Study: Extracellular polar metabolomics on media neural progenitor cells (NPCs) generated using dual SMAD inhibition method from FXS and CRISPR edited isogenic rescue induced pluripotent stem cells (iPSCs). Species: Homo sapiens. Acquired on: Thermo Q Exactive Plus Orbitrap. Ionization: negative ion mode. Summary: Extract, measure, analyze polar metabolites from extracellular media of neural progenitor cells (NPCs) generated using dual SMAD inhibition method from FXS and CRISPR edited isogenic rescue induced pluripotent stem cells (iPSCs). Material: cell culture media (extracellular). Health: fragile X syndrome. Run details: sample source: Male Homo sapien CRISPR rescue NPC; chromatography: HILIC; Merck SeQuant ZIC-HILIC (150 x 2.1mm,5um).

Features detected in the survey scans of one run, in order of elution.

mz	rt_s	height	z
219.066	750	8.8e4	-
122.043	750	8.2e4	-
165.018	752	7.2e5	-
313.186	752	3.9e5	1
134.051	752	3.7e5	-
379.031	752	1.1e5	1
164.034	752	7.6e4	-
185.090	753	1.1e5	-
146.094	753	1.0e5	-
255.040	753	8.1e4	-
457.021	753	7.9e4	-
127.002	753	7.3e4	-
207.077	753	7.3e4	-
94.976	755	1.4e5	-
321.060	755	1.1e5	-
145.091	755	1.0e5	-
133.050	756	6.9e5	-
174.961	757	2.7e5	-
172.964	757	1.1e5	-
134.041	760	3.4e5	-
74.992	760	2.4e5	-
131.038	760	1.1e5	-
126.055	762	5.9e5	-
133.051	763	6.1e5	-
134.051	765	3.4e5	-
94.982	765	1.4e5	-
162.055	765	8.0e4	-
74.992	766	2.6e5	-
172.965	766	1.1e5	-
134.059	766	7.5e4	-
133.050	768	7.1e5	-
178.062	768	9.5e4	-
176.046	768	9.1e4	-
211.073	768	8.0e4	-
180.077	768	7.7e4	-
205.073	768	7.3e4	-
156.943	769	4.6e5	-
94.003	769	1.6e5	-
146.054	769	1.0e5	-
158.035	769	9.1e4	-
